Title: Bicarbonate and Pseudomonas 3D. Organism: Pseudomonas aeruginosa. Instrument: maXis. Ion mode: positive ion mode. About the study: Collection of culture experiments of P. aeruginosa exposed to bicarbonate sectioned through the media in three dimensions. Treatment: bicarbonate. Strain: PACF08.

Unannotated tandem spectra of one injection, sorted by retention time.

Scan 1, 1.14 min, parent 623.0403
(120.9645;383)
(158.9211;315)
(294.8151;270)
(333.9565;338)
(352.2652;233)
(352.8549;323)
(391.9681;623)
(393.9787;511)
(394.9727;390)
(395.9648;263)
(411.8194;278)
(413.9844;413)
(436.8887;278)
(445.1833;353)
(445.7497;255)
(448.8480;383)
(449.0965;330)
(455.3864;315)
(456.9870;330)
(477.7414;383)
(487.1149;300)
(508.9072;218)
(509.1180;263)
(534.8246;315)
(539.9070;255)
(540.0065;999)
(541.0100;240)
(543.8030;225)
(548.6996;278)
(557.1033;323)
(558.0139;240)
(568.1550;255)
(573.7928;323)
(583.9123;263)
(597.1037;293)
(623.0409;383)

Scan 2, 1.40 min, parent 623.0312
(290.0360;349)
(295.9254;357)
(314.9640;428)
(332.9438;325)
(336.9564;373)
(359.2387;468)
(368.9597;325)
(376.7936;222)
(379.2129;254)
(411.9890;412)
(416.0456;357)
(422.3333;618)
(432.3677;507)
(432.9259;349)
(439.9646;594)
(455.9763;380)
(457.9097;468)
(475.9965;301)
(477.9743;428)
(496.9385;262)
(502.7736;214)
(513.5950;428)
(524.7548;230)
(539.9977;571)
(554.0814;278)
(561.7061;182)
(563.7620;246)
(619.7648;206)
(623.0385;999)

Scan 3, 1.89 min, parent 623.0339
(214.9898;552)
(227.0786;581)
(243.0982;447)
(263.9447;537)
(269.9463;701)
(272.9363;522)
(307.9307;731)
(316.9391;492)
(318.8955;746)
(329.1861;432)
(329.9619;731)
(334.9526;507)
(345.2458;403)
(350.9645;880)
(389.4537;731)
(390.6982;358)
(394.8187;596)
(396.9742;567)
(399.8706;507)
(413.9724;373)
(414.4821;507)
(448.9113;358)
(472.9354;492)
(476.0009;537)
(477.9805;462)
(494.0007;656)
(510.0021;552)
(532.7261;432)
(540.0151;925)
(541.8303;552)
(558.0126;716)
(573.9359;746)
(575.1080;581)
(576.7681;850)
(623.0298;999)

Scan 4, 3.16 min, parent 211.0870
(111.0813;128)
(113.0403;151)
(116.8850;101)
(117.0578;99)
(118.0268;115)
(126.9013;46)
(137.0732;134)
(141.0627;84)
(143.0623;86)
(149.9891;122)
(166.0713;71)
(167.0795;88)
(168.0679;999)
(168.2068;44)
(169.0720;327)
(170.0655;73)
(170.9870;88)
(171.0546;78)
(173.0832;57)
(176.9805;193)
(179.0571;78)
(181.0736;185)
(182.0814;197)
(182.1075;88)
(183.0939;214)
(194.9887;97)
(196.0665;141)
(197.0726;239)
(198.0776;95)
(211.0883;713)

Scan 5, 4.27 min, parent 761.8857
(57.9696;132)
(124.0424;114)
(132.0787;92)
(140.0682;112)
(159.0891;100)
(203.1026;999)
(204.1044;116)
(213.1608;128)
(244.0911;104)
(302.1639;98)
(350.1236;134)
(372.2201;94)
(376.1999;126)
(386.1306;130)
(389.1676;104)
(403.1049;142)
(417.9618;153)
(459.4809;110)
(467.9861;98)
(532.4969;122)
(560.2611;120)
(564.3147;92)
(566.8343;98)
(584.9219;106)
(588.2920;120)
(607.1863;90)
(610.7917;132)
(611.3027;128)
(619.5624;116)
(633.0833;92)
(651.2721;122)
(658.8474;130)
(687.3488;102)
(693.8103;96)
(707.9185;122)
(737.6725;102)

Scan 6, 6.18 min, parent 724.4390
(125.0294;76)
(206.0952;68)
(208.1492;62)
(226.1000;73)
(229.0266;64)
(235.0643;70)
(255.1258;79)
(261.0943;76)
(278.8726;91)
(296.2024;64)
(313.3148;64)
(317.1974;73)
(330.9772;88)
(368.8221;68)
(384.8228;91)
(416.3416;94)
(429.1621;85)
(437.1940;999)
(437.2471;91)
(438.1961;482)
(439.2084;153)
(440.2314;79)
(442.2732;80)
(443.8296;107)
(454.1594;101)
(455.1718;108)
(488.7615;65)
(501.0826;77)
(505.2055;70)
(511.3045;62)
(512.7798;68)
(551.3242;88)
(552.5056;83)
(593.0403;62)
(605.3797;64)
(717.3950;70)

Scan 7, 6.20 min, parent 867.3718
(175.0342;40)
(183.0502;40)
(217.9464;45)
(248.1260;43)
(259.1291;54)
(284.1721;44)
(294.1363;57)
(357.6693;36)
(398.8813;39)
(420.8517;37)
(437.1910;170)
(437.2678;46)
(448.2459;37)
(449.1025;39)
(453.1679;999)
(453.2553;39)
(453.7590;49)
(454.1696;282)
(454.2829;43)
(455.1636;165)
(456.1808;44)
(456.8510;51)
(457.9478;39)
(461.4468;37)
(491.1154;47)
(505.2547;38)
(509.0686;51)
(511.1158;42)
(549.1467;42)
(550.9601;38)
(559.2260;41)
(605.5482;101)
(610.0937;43)
(627.0056;51)
(717.7997;44)
(802.8595;44)

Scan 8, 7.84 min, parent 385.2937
(97.1000;108)
(109.0627;70)
(111.1234;83)
(113.0574;59)
(117.0787;95)
(119.0875;98)
(120.0657;102)
(121.0981;127)
(123.1145;74)
(125.0942;85)
(149.0584;110)
(164.1177;93)
(165.1584;100)
(181.0445;74)
(189.1736;121)
(192.1460;119)
(193.1586;78)
(207.2072;95)
(234.2061;115)
(237.9168;62)
(246.1891;115)
(273.1569;95)
(291.1039;93)
(297.2371;72)
(310.0347;66)
(312.1769;136)
(322.3058;112)
(324.3311;131)
(325.3283;61)
(326.2252;49)
(327.2385;59)
(330.2623;112)
(334.8150;72)
(341.2507;95)
(380.3021;78)
(385.2935;999)

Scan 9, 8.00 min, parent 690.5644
(144.0748;84)
(151.1455;77)
(164.9362;68)
(184.0740;80)
(184.1117;71)
(191.1119;67)
(212.1434;81)
(230.1324;75)
(263.0352;85)
(281.1183;84)
(290.2058;66)
(291.2340;68)
(293.1320;63)
(319.2205;157)
(319.2689;72)
(321.1220;80)
(321.1927;79)
(321.2401;117)
(322.2379;88)
(323.1606;66)
(347.2548;81)
(349.2430;82)
(356.2316;63)
(361.2313;71)
(362.1499;66)
(363.2516;129)
(376.2350;77)
(377.2729;94)
(387.2724;66)
(389.3053;67)
(392.3139;999)
(393.3172;266)
(416.1031;67)
(423.2701;71)
(425.2394;73)
(473.2907;80)

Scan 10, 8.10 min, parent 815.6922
(108.9691;92)
(113.1333;76)
(125.0070;86)
(126.0540;75)
(184.0733;999)
(185.0805;231)
(223.1448;96)
(227.2013;67)
(254.8909;80)
(255.2306;76)
(265.2509;67)
(313.2800;80)
(317.2435;75)
(355.1363;89)
(360.2038;83)
(361.2155;69)
(379.1161;76)
(393.2088;69)
(407.1094;82)
(407.2378;63)
(415.3282;73)
(433.2932;75)
(442.2607;113)
(482.4845;103)
(503.2773;65)
(519.3909;67)
(521.4133;66)
(526.2493;77)
(533.2629;72)
(566.4222;85)
(577.5193;95)
(601.0982;73)
(607.9158;108)
(633.5743;202)
(769.9732;77)
(812.5563;95)

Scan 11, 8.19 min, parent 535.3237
(85.1004;129)
(93.0684;104)
(121.1023;121)
(132.1038;117)
(133.0830;129)
(139.0397;106)
(174.9239;96)
(186.8783;98)
(189.1295;94)
(200.0057;110)
(241.0818;106)
(242.0302;88)
(257.0982;110)
(264.2671;261)
(268.1075;85)
(271.1136;113)
(273.0283;96)
(279.1882;94)
(287.1725;92)
(303.3160;94)
(319.2152;131)
(321.2373;113)
(364.3543;127)
(393.2913;92)
(395.3483;100)
(404.3549;108)
(415.1745;94)
(419.1288;90)
(431.1454;125)
(439.0855;86)
(449.2292;142)
(457.3443;98)
(486.2996;135)
(489.2937;108)
(533.3917;113)
(535.3247;999)

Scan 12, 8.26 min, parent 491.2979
(80.9459;88)
(93.0493;78)
(110.0697;92)
(123.0769;105)
(131.0323;112)
(165.1174;78)
(166.1124;99)
(211.0907;92)
(221.1955;83)
(235.1652;81)
(243.2132;80)
(251.0878;80)
(251.1161;88)
(258.1066;111)
(270.3027;88)
(288.1201;81)
(293.2033;80)
(301.8088;105)
(313.8330;92)
(321.2394;88)
(325.2133;92)
(344.1870;99)
(345.1871;83)
(366.1591;95)
(369.2236;80)
(381.2482;85)
(405.2031;85)
(413.3199;223)
(414.3409;97)
(418.1652;102)
(428.1503;109)
(435.4073;85)
(436.3245;104)
(473.2948;85)
(489.2589;93)
(491.2986;999)

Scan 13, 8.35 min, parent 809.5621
(89.0606;82)
(90.0614;73)
(146.9811;84)
(184.0744;999)
(185.0827;89)
(207.9948;70)
(251.1762;72)
(270.3127;67)
(278.2628;69)
(297.2371;81)
(302.9878;67)
(328.8370;69)
(329.3057;67)
(349.2803;88)
(360.9783;73)
(375.2873;69)
(386.2210;86)
(387.2491;70)
(393.2649;74)
(403.9720;93)
(418.3015;74)
(453.2902;72)
(504.3448;67)
(511.1754;67)
(526.4283;77)
(536.3669;84)
(605.5523;72)
(615.4930;68)
(627.4601;69)
(638.4972;70)
(649.1544;70)
(707.4542;73)
(739.9698;81)
(805.6160;68)
(807.5579;98)
(809.5600;470)

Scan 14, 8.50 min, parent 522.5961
(76.0244;159)
(97.0979;110)
(124.0873;99)
(135.0791;122)
(135.1137;91)
(140.0400;97)
(149.1359;122)
(160.0659;93)
(161.8388;131)
(184.0742;95)
(185.0081;93)
(186.0640;88)
(190.0821;133)
(195.0915;100)
(202.1310;104)
(233.0726;108)
(252.0872;86)
(264.2777;95)
(270.3254;90)
(301.1563;86)
(309.1599;102)
(332.1285;121)
(335.1493;115)
(343.1513;88)
(350.2687;100)
(364.1306;100)
(365.2353;113)
(429.2943;135)
(453.2050;88)
(477.2944;97)
(478.2503;100)
(479.2680;93)
(495.3583;95)
(520.4042;88)
(520.5834;95)
(522.5988;999)

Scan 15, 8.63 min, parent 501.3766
(91.0526;105)
(124.0758;84)
(137.0733;89)
(137.1036;103)
(138.1366;77)
(145.1097;84)
(165.0792;84)
(175.1503;100)
(176.1145;86)
(177.0257;74)
(188.0734;103)
(196.1760;68)
(209.1115;126)
(215.0193;70)
(215.0747;121)
(259.0497;79)
(259.1713;70)
(274.2684;82)
(286.2339;79)
(289.1705;109)
(296.9938;96)
(320.8835;74)
(325.2135;81)
(326.3042;72)
(341.1993;109)
(347.2956;102)
(382.3011;70)
(417.2433;82)
(417.3651;95)
(431.1996;77)
(435.3621;68)
(469.3423;121)
(473.5200;91)
(497.9326;77)
(499.4418;68)
(501.3788;999)

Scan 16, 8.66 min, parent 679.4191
(121.0259;39)
(184.0741;207)
(185.0803;60)
(195.1861;51)
(241.1562;43)
(273.1010;42)
(286.1296;43)
(292.9245;41)
(303.1399;45)
(309.1672;38)
(315.1516;39)
(320.2677;43)
(321.2523;39)
(325.1893;43)
(327.2267;42)
(336.1802;39)
(345.2796;53)
(351.2416;58)
(354.7213;47)
(372.2934;40)
(379.2812;56)
(381.2640;37)
(395.3211;42)
(401.2848;45)
(413.2615;39)
(422.0931;40)
(422.1625;40)
(428.2205;38)
(434.2014;42)
(471.2475;38)
(478.8726;61)
(490.2621;41)
(509.1010;38)
(517.3779;37)
(564.4995;46)
(679.4208;999)

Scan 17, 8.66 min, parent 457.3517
(83.0501;106)
(111.0814;79)
(123.1145;60)
(125.0603;87)
(127.0359;68)
(140.0825;71)
(161.1064;59)
(164.1151;76)
(171.9946;65)
(176.0801;98)
(194.9834;68)
(199.1130;95)
(219.8997;63)
(223.2016;71)
(242.1821;76)
(249.2205;72)
(264.8566;72)
(287.2032;88)
(293.1150;60)
(295.0512;76)
(313.2771;65)
(322.2415;82)
(336.3005;87)
(357.2303;78)
(392.2878;79)
(396.2386;72)
(402.3434;59)
(415.2399;72)
(417.1945;65)
(421.3379;69)
(423.9082;93)
(439.1860;62)
(444.2452;60)
(453.8700;87)
(454.5047;81)
(457.3509;999)

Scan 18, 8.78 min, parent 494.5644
(94.0625;119)
(100.0681;131)
(122.1040;117)
(125.0695;123)
(135.1229;104)
(145.0975;100)
(149.0242;134)
(167.0744;115)
(183.1229;98)
(195.9364;112)
(199.0706;117)
(223.1360;170)
(229.0629;98)
(240.2615;131)
(251.1286;110)
(265.1280;106)
(266.1712;108)
(289.0620;131)
(310.1497;127)
(328.7571;138)
(332.2624;110)
(332.8859;123)
(336.3657;106)
(357.7935;129)
(367.8000;108)
(392.3463;131)
(418.3804;131)
(431.3105;110)
(437.8659;110)
(443.9262;129)
(451.3448;110)
(479.2655;104)
(489.7555;102)
(492.1911;110)
(492.5704;108)
(494.5664;999)

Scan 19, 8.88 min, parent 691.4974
(89.0550;44)
(124.0847;56)
(133.0836;54)
(134.0876;58)
(152.1099;45)
(177.1179;54)
(179.1159;44)
(184.0744;423)
(185.0743;52)
(205.1977;57)
(209.0884;48)
(215.0922;45)
(219.1723;48)
(223.9982;50)
(263.0707;47)
(264.2649;43)
(279.0956;51)
(317.2583;46)
(321.2631;75)
(335.2235;54)
(345.1910;62)
(349.2736;80)
(360.2988;47)
(364.2845;46)
(372.9995;48)
(375.0793;53)
(377.3006;105)
(379.2329;45)
(383.2099;69)
(391.2884;43)
(394.2667;50)
(407.3429;52)
(409.3271;54)
(415.2705;65)
(612.3408;50)
(691.4965;999)

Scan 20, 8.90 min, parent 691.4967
(113.1377;75)
(124.9996;59)
(133.0836;53)
(139.0515;75)
(168.1039;51)
(172.1145;63)
(184.0746;346)
(185.0722;78)
(232.1087;53)
(236.1631;45)
(247.0943;69)
(319.2570;46)
(322.3056;50)
(337.1941;51)
(341.9375;57)
(343.1884;58)
(349.2466;49)
(361.2841;57)
(375.1831;54)
(375.2786;45)
(377.2517;60)
(377.2823;73)
(380.3019;54)
(383.1875;51)
(384.2233;49)
(391.2175;48)
(391.3080;49)
(401.1999;54)
(411.2233;53)
(412.3124;57)
(415.2781;72)
(442.2238;54)
(549.4830;50)
(643.4991;58)
(657.2570;46)
(691.4958;999)

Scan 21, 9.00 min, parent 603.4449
(113.0975;104)
(123.1145;97)
(148.0941;89)
(203.1781;106)
(207.1098;89)
(207.1413;91)
(211.0908;122)
(213.0186;113)
(220.1356;126)
(231.1104;168)
(237.1294;109)
(247.0912;124)
(251.1635;104)
(254.2444;109)
(264.2713;93)
(266.0775;113)
(275.1578;97)
(282.1357;120)
(286.8058;104)
(287.2335;100)
(293.2069;91)
(303.1226;100)
(307.1958;120)
(309.0728;95)
(319.2558;93)
(321.2395;213)
(325.2234;95)
(333.2692;91)
(363.2914;97)
(377.2767;108)
(377.3037;129)
(426.2319;104)
(502.5026;106)
(575.4998;93)
(586.4474;97)
(603.4412;999)

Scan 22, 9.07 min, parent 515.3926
(85.0988;64)
(95.0872;84)
(101.0690;89)
(107.0543;71)
(109.0669;61)
(114.0721;69)
(123.0462;70)
(132.1040;71)
(135.0954;76)
(162.0616;76)
(166.1638;69)
(175.1135;64)
(202.1181;141)
(203.1612;65)
(215.2030;66)
(219.1766;65)
(221.1159;76)
(222.2257;69)
(239.2362;70)
(252.2011;72)
(256.2579;66)
(257.2435;116)
(258.2639;66)
(259.1329;70)
(266.1429;113)
(269.2353;82)
(305.2409;68)
(321.2553;66)
(329.2011;64)
(378.3316;63)
(381.3301;70)
(386.2640;71)
(482.2149;64)
(512.5660;61)
(513.3674;68)
(515.3907;999)

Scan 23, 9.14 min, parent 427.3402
(67.0883;102)
(83.0512;104)
(95.0872;127)
(101.0737;129)
(115.0103;101)
(120.0796;107)
(123.1218;116)
(125.0031;112)
(135.1231;91)
(148.1109;99)
(167.1081;106)
(176.1063;225)
(181.0996;107)
(181.1194;101)
(184.0767;94)
(187.1151;111)
(191.1857;130)
(193.1006;101)
(193.8997;111)
(194.1201;111)
(195.1695;114)
(196.1287;97)
(196.1705;107)
(222.1165;104)
(241.1995;91)
(249.0919;112)
(278.2595;127)
(308.1372;94)
(324.3273;319)
(325.3347;241)
(326.3007;107)
(343.2991;94)
(365.3497;160)
(381.3009;92)
(425.3625;99)
(427.3403;999)

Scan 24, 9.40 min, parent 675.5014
(85.1042;122)
(124.0935;120)
(126.0029;93)
(130.0943;110)
(135.0791;93)
(140.0613;93)
(143.0125;112)
(246.1422;95)
(247.1693;98)
(259.2032;90)
(265.1380;100)
(289.1805;128)
(295.7754;115)
(307.2364;123)
(317.2404;88)
(319.2652;91)
(321.1967;88)
(333.2708;93)
(347.0213;112)
(347.2870;85)
(349.2849;91)
(350.2701;110)
(357.1663;135)
(363.2590;103)
(380.2787;93)
(386.8812;112)
(389.2346;88)
(395.3275;96)
(397.2045;105)
(415.1992;86)
(448.3519;98)
(581.4473;88)
(671.5002;96)
(673.5569;93)
(673.6343;110)
(675.4976;999)

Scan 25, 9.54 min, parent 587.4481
(98.0601;100)
(101.0669;95)
(109.1000;106)
(124.0915;116)
(125.1008;103)
(131.0823;80)
(149.0777;80)
(192.0660;109)
(192.1514;88)
(208.1007;82)
(219.2075;82)
(235.9828;113)
(247.1129;93)
(253.2121;103)
(260.1031;95)
(264.1646;90)
(265.1833;121)
(265.2512;96)
(267.2232;83)
(307.2199;88)
(332.3025;90)
(335.0803;122)
(353.1915;88)
(354.9382;82)
(359.3031;113)
(361.2462;90)
(369.3496;80)
(383.2964;87)
(397.3193;83)
(430.9682;96)
(449.3246;82)
(457.2341;80)
(531.3694;87)
(545.4227;87)
(585.4290;83)
(587.4513;999)

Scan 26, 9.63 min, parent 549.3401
(63.8890;143)
(131.9373;167)
(136.0490;140)
(137.0547;145)
(139.0783;165)
(139.1102;143)
(151.0576;145)
(163.0753;170)
(166.1023;160)
(167.0758;197)
(179.0710;167)
(179.1133;148)
(180.0776;143)
(185.0808;312)
(196.1371;150)
(207.0615;303)
(224.9632;160)
(225.0732;364)
(225.1205;160)
(226.0797;177)
(253.1459;145)
(280.2060;148)
(281.1551;150)
(308.1651;194)
(348.1815;153)
(358.2154;153)
(379.2087;261)
(393.1663;155)
(437.2090;202)
(438.2230;192)
(489.3236;472)
(490.3138;190)
(491.3317;187)
(500.4597;150)
(547.4233;214)
(549.3390;999)

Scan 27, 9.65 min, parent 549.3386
(103.0327;150)
(121.0652;437)
(124.0867;167)
(148.0746;160)
(157.0723;145)
(165.0228;145)
(167.0713;245)
(173.1487;145)
(184.0738;232)
(184.1736;155)
(185.0788;445)
(207.0700;170)
(223.1569;157)
(225.0771;230)
(227.0877;187)
(231.1344;167)
(245.2229;155)
(262.2586;357)
(264.2905;170)
(265.1540;180)
(298.3455;240)
(301.1357;165)
(317.2225;157)
(336.2674;155)
(399.3345;162)
(427.0773;157)
(432.2482;162)
(439.2285;247)
(485.4060;155)
(489.3232;155)
(490.3164;160)
(491.3382;257)
(501.3958;237)
(533.4286;197)
(546.6255;162)
(549.3388;999)

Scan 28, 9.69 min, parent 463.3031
(95.0832;207)
(98.1014;220)
(107.0830;282)
(111.0897;228)
(124.0867;315)
(153.0895;232)
(192.0522;232)
(195.0776;207)
(208.1637;228)
(233.2274;199)
(237.0557;274)
(241.1128;211)
(242.2864;253)
(271.2446;228)
(275.2830;249)
(285.0242;199)
(302.2128;240)
(317.1624;278)
(321.1965;249)
(329.1899;257)
(331.1909;261)
(351.1743;373)
(351.2180;203)
(354.2793;253)
(371.1012;203)
(375.3214;203)
(377.2030;240)
(408.2278;286)
(415.3634;427)
(416.3136;216)
(417.2916;216)
(450.2139;199)
(461.1228;207)
(461.3628;618)
(461.4772;240)
(463.3009;999)

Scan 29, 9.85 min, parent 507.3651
(97.0959;171)
(101.0689;543)
(108.0560;247)
(109.1041;226)
(110.0988;285)
(112.0534;202)
(124.0860;407)
(125.0585;244)
(137.1360;223)
(140.0669;202)
(152.1170;181)
(155.0707;188)
(165.0636;226)
(193.0837;205)
(195.0966;331)
(230.1442;185)
(239.2613;181)
(240.2682;174)
(247.2378;209)
(252.1218;254)
(254.2568;244)
(254.2836;421)
(265.1475;198)
(287.3073;178)
(327.3387;185)
(367.3008;233)
(395.1942;178)
(434.3832;185)
(463.3279;181)
(463.4049;205)
(465.3582;219)
(492.5505;327)
(505.2535;181)
(505.3455;376)
(505.5380;209)
(507.3640;999)

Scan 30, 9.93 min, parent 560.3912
(98.0581;97)
(102.0725;96)
(106.0671;88)
(124.1160;103)
(148.1174;127)
(153.8380;92)
(163.1074;110)
(177.0894;95)
(178.1247;88)
(179.0713;143)
(190.1253;107)
(195.0442;99)
(197.0799;157)
(206.1210;129)
(208.1338;263)
(218.1132;133)
(236.1269;249)
(241.1130;95)
(242.0735;97)
(254.1353;297)
(258.1063;97)
(303.1533;134)
(334.1268;88)
(336.1396;157)
(388.2447;391)
(389.2495;97)
(447.3965;88)
(448.2636;220)
(449.2675;99)
(451.0323;90)
(500.3743;315)
(557.3054;90)
(557.4135;112)
(558.3756;155)
(558.4222;99)
(560.3921;999)

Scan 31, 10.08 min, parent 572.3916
(83.0718;77)
(101.0709;81)
(126.9619;86)
(133.0835;215)
(148.1182;82)
(153.1240;70)
(160.0459;86)
(202.1235;183)
(202.1508;74)
(204.0176;71)
(220.1339;113)
(221.1274;74)
(230.1172;112)
(235.1286;74)
(238.1435;75)
(248.1293;413)
(249.1380;81)
(250.8800;76)
(266.0969;70)
(266.1389;265)
(289.1256;79)
(312.3207;87)
(400.2505;289)
(401.2515;199)
(401.3351;74)
(402.2516;117)
(460.2692;352)
(461.2652;137)
(461.3137;87)
(467.2428;86)
(512.3740;332)
(513.3674;127)
(525.3453;71)
(529.4086;109)
(570.0383;76)
(572.3931;999)

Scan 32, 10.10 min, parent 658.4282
(118.0831;87)
(135.0953;81)
(149.0583;74)
(167.0874;77)
(201.1263;74)
(230.1523;111)
(236.0623;67)
(274.1418;114)
(284.2765;64)
(287.3244;70)
(290.1718;79)
(291.1901;65)
(291.2292;77)
(292.1509;175)
(294.1606;90)
(297.1615;74)
(323.2961;74)
(329.1504;97)
(334.1664;68)
(349.2392;83)
(370.8334;79)
(373.2604;67)
(386.2637;70)
(401.3472;76)
(411.3200;70)
(418.2548;68)
(419.3096;71)
(427.2008;74)
(486.2904;74)
(487.2941;67)
(546.3080;126)
(596.4491;76)
(598.3964;149)
(599.4081;156)
(655.5916;65)
(658.4279;999)

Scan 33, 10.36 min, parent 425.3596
(83.0828;87)
(95.0833;92)
(101.0721;104)
(111.1129;94)
(124.0943;130)
(135.1196;104)
(137.0920;99)
(147.1209;106)
(157.0949;120)
(158.0581;102)
(163.1490;101)
(177.1660;92)
(184.0714;88)
(191.1802;113)
(205.1835;94)
(216.0963;94)
(225.1869;101)
(231.1378;120)
(262.1946;90)
(289.2281;99)
(302.7387;92)
(307.1122;88)
(307.1505;95)
(315.2117;102)
(324.3285;272)
(333.3509;97)
(334.1825;90)
(347.2957;108)
(368.1705;116)
(378.3549;88)
(383.3474;104)
(386.1742;130)
(423.2001;111)
(423.2849;113)
(423.3357;90)
(425.3598;999)

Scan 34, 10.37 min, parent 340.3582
(81.0676;81)
(83.0519;89)
(83.0827;86)
(88.0844;81)
(93.0685;81)
(95.1026;110)
(97.0667;78)
(109.0980;87)
(134.0991;78)
(135.0745;75)
(139.0773;77)
(145.0953;84)
(149.1288;80)
(151.1112;95)
(158.0605;78)
(165.0970;68)
(165.1634;87)
(172.1693;77)
(174.1004;78)
(184.0739;87)
(186.2106;72)
(211.1514;92)
(211.9494;77)
(220.1179;77)
(222.1871;92)
(229.1324;81)
(236.0654;78)
(242.0182;72)
(250.1596;108)
(258.1131;80)
(277.1960;72)
(296.2966;87)
(322.2129;96)
(335.6993;84)
(338.3389;80)
(340.3571;999)

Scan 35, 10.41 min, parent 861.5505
(128.1652;82)
(177.1208;119)
(227.1986;88)
(267.1311;82)
(268.0036;125)
(322.9660;105)
(366.2085;87)
(376.2001;85)
(395.3170;91)
(415.1749;821)
(416.1815;242)
(417.1816;192)
(471.2391;589)
(472.2489;314)
(473.2645;94)
(527.2993;999)
(527.3845;88)
(528.3041;495)
(529.3060;119)
(563.2287;146)
(581.2344;448)
(582.2411;186)
(583.3666;125)
(584.3484;91)
(619.2892;250)
(620.3094;94)
(637.2960;164)
(638.3029;222)
(674.8367;85)
(675.3527;168)
(676.3552;193)
(693.3582;218)
(731.4212;152)
(732.4326;100)
(858.5452;90)
(859.5404;84)

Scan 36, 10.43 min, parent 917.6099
(108.0870;247)
(179.1129;231)
(184.0782;207)
(193.1168;183)
(204.1253;271)
(213.1140;207)
(219.1072;239)
(259.1745;191)
(260.1638;179)
(267.1255;199)
(305.1605;179)
(382.9497;191)
(433.2362;231)
(435.2078;219)
(471.2393;999)
(471.3287;203)
(526.9245;227)
(527.2969;561)
(528.3037;410)
(556.3859;187)
(577.5178;219)
(581.2396;474)
(583.3529;199)
(583.3939;195)
(601.5321;211)
(620.2902;239)
(638.3060;629)
(675.3638;263)
(676.3636;183)
(693.3710;569)
(726.5626;191)
(731.4080;259)
(750.4191;211)
(752.5225;223)
(780.5944;199)
(915.4160;199)

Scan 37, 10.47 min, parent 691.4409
(131.0801;90)
(137.1338;90)
(177.8438;73)
(184.0658;87)
(187.0741;73)
(191.0673;73)
(223.0923;76)
(233.0860;131)
(250.1092;91)
(251.0873;200)
(252.0927;155)
(253.0887;82)
(269.1082;136)
(279.1604;105)
(298.1011;83)
(301.1323;86)
(305.2198;93)
(325.1622;86)
(352.1687;90)
(354.3693;74)
(406.2962;112)
(519.3599;104)
(520.2869;98)
(539.5661;100)
(549.4785;166)
(550.5038;77)
(579.3121;105)
(610.4580;103)
(631.4208;167)
(632.4156;162)
(644.5180;76)
(681.9971;112)
(688.4725;214)
(689.4926;148)
(689.6777;77)
(691.4348;999)

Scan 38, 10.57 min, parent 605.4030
(97.0999;95)
(109.1000;81)
(124.0826;85)
(125.0807;74)
(127.0895;83)
(135.1160;86)
(146.9761;107)
(173.1591;74)
(184.0789;83)
(186.0939;91)
(193.1529;93)
(194.0628;90)
(205.0011;74)
(207.0705;72)
(222.0951;73)
(225.0743;108)
(226.0784;140)
(227.0776;74)
(233.0331;95)
(271.2119;77)
(321.1271;116)
(338.3447;83)
(353.1018;78)
(377.1898;74)
(403.3525;81)
(434.3626;82)
(437.2217;146)
(493.2738;248)
(494.2878;94)
(543.5023;99)
(545.3763;237)
(547.3843;86)
(557.5032;76)
(585.5232;110)
(603.4499;115)
(605.4010;999)

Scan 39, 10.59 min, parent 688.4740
(113.0551;144)
(125.0940;151)
(161.0925;133)
(195.1337;128)
(205.0875;149)
(221.1393;183)
(251.0949;434)
(264.2646;128)
(269.0491;142)
(269.0976;206)
(270.1130;128)
(277.2156;126)
(290.1411;158)
(304.1579;162)
(304.2620;144)
(309.2718;158)
(323.1731;192)
(340.3732;142)
(346.1996;130)
(351.1286;128)
(353.1055;142)
(370.6609;128)
(387.2524;128)
(389.3480;128)
(390.2664;133)
(394.1162;135)
(434.3004;126)
(463.3236;144)
(516.3310;130)
(577.3620;144)
(628.4576;254)
(631.4083;226)
(684.5323;144)
(685.5558;128)
(686.4508;265)
(688.4728;999)

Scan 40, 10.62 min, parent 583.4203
(86.0955;135)
(89.0625;142)
(95.0832;149)
(97.0314;130)
(102.0749;159)
(105.0726;173)
(135.1161;130)
(142.0988;142)
(151.0772;152)
(161.0581;171)
(177.0944;169)
(179.0690;260)
(196.7917;159)
(203.1158;149)
(207.0638;378)
(208.1180;125)
(218.1493;190)
(225.0770;999)
(225.1122;149)
(226.0802;178)
(231.0993;152)
(239.1477;164)
(276.2304;137)
(279.1254;130)
(296.2952;152)
(299.1469;125)
(311.1555;140)
(329.2045;149)
(356.2690;156)
(392.2601;149)
(392.9454;135)
(447.4096;176)
(451.4297;140)
(465.5086;128)
(498.3050;147)
(564.5276;128)
